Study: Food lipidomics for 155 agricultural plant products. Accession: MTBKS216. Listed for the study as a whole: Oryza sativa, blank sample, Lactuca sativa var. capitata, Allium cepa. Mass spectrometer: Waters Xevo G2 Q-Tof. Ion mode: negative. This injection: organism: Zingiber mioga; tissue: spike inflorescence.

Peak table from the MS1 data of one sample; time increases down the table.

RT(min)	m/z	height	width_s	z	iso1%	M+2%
11.96	734.457	3.0e2	3	-	-	-
11.96	299.207	7.5e2	2	-	-	-
11.96	322.713	5.7e2	2	-	-	-
11.97	144.886	3.2e2	3	-	-	-
11.97	197.807	4.9e2	2	-	-	-
11.98	673.481	2.9e2	2	-	-	-
11.98	318.719	2.6e2	2	-	-	-
11.98	158.974	1.1e3	7	-	-	-
11.98	696.478	3.4e2	1	-	-	-
11.98	670.456	3.1e2	3	-	-	-
12.00	101.932	3.3e2	1	-	-	-
12.00	699.491	3.0e2	4	-	-	-
12.01	109.041	9.7e2	2	-	-	-
12.01	698.483	3.6e2	2	-	-	-
12.01	121.042	3.0e2	1	-	-	-
12.01	148.053	2.6e2	2	-	-	-
12.01	696.477	3.5e2	3	-	-	-
12.01	756.454	3.0e2	3	-	-	-
12.02	219.846	5.4e2	7	-	-	-
12.02	221.839	3.1e2	2	-	-	-
12.02	299.200	8.9e2	4	-	-	-
12.04	142.882	7.3e2	1	-	-	-
12.04	100.936	7.2e2	3	-	-	-
12.04	197.810	5.8e2	4	-	-	-
12.05	344.190	2.8e2	2	-	-	-
12.06	299.202	1.1e3	8	-	-	-
12.06	672.472	4.8e2	3	-	-	-
12.07	695.461	6.7e2	1	-	-	-
12.07	134.898	2.7e2	2	-	-	-
12.08	318.716	3.2e2	2	-	-	-
12.08	195.814	4.0e2	3	-	-	-
12.08	148.055	3.5e2	2	-	-	-
12.09	696.475	3.8e2	2	-	-	-
12.10	756.447	2.7e2	2	-	-	-
12.11	322.713	5.5e2	7	-	-	-
12.11	673.470	4.7e2	2	-	-	-
12.11	144.879	4.0e2	4	-	-	-
12.11	158.976	1.0e3	8	-	-	-
12.11	148.053	4.2e2	2	-	-	-
12.11	700.509	3.8e2	2	-	-	-
12.11	734.450	2.6e2	1	-	-	-
12.12	320.716	7.3e2	2	-	-	-
12.13	699.494	4.2e2	3	-	-	-
12.13	318.713	4.1e2	2	-	-	-
12.14	158.978	8.5e2	2	-	-	-
12.14	146.967	5.0e2	2	-	-	-
12.14	696.469	3.6e2	2	-	-	-
12.14	162.894	2.9e2	6	-	-	-
12.14	783.590	2.6e2	2	-	-	-
12.15	322.710	7.9e2	2	-	-	-
12.15	197.809	7.4e2	6	-	-	-
12.16	672.475	5.9e2	2	-	-	-
12.16	133.040	3.1e2	2	-	-	-
12.16	106.039	3.0e2	3	-	-	-
12.17	142.881	7.5e2	2	-	-	-
12.17	700.500	2.8e2	3	-	-	-
12.18	695.468	8.6e2	6	-	-	-
12.18	698.480	7.5e2	1	-	-	-
12.18	320.721	4.8e2	4	-	-	-
12.19	697.482	8.1e2	2	-	-	-
12.19	673.479	3.9e2	6	-	-	-
12.19	197.813	4.3e2	2	-	-	-
12.19	159.979	2.8e2	3	-	-	-
12.20	146.964	8.0e2	2	-	-	-
12.20	199.804	5.2e2	3	-	-	-
12.20	324.725	2.7e2	3	-	-	-
12.21	320.715	3.9e2	2	-	-	-
12.21	136.049	2.8e2	3	-	-	-
12.22	699.507	3.3e2	3	-	-	-
12.23	159.970	2.7e2	3	-	-	-
12.23	219.848	4.6e2	4	-	-	-
12.24	158.975	9.4e2	6	-	-	-
12.25	758.460	3.5e2	3	-	-	-
12.26	139.003	3.1e2	2	-	-	-
12.26	322.713	7.1e2	2	-	-	-
12.26	144.881	5.8e2	12	-	-	-
12.26	699.497	4.8e2	3	-	-	-
12.29	320.710	4.8e2	4	-	-	-
12.29	219.843	5.8e2	3	-	-	-
12.29	693.473	2.6e2	3	-	-	-
12.29	109.037	5.0e2	2	-	-	-
12.29	106.039	2.7e2	1	-	-	-
12.30	197.808	8.0e2	6	-	-	-
12.30	142.882	4.3e2	2	-	-	-
12.31	696.468	8.0e2	3	-	-	-
12.32	221.848	3.9e2	1	-	-	-
12.33	699.495	5.7e2	4	-	-	-
12.33	671.461	7.7e2	1	-	-	-
12.34	146.967	6.2e2	3	-	-	-
12.34	322.718	5.8e2	6	-	-	-
12.34	261.887	5.0e2	2	-	-	-
12.34	672.474	3.4e2	1	-	-	-
12.34	257.820	2.8e2	3	-	-	-
12.34	142.881	2.6e2	2	-	-	-
12.35	669.452	3.6e2	5	-	-	-
12.35	134.036	2.8e2	4	-	-	-
12.35	109.040	7.8e2	5	-	-	-
12.35	159.978	3.7e2	3	-	-	-
12.35	142.885	3.2e2	2	-	-	-
12.38	672.469	5.7e2	2	-	-	-
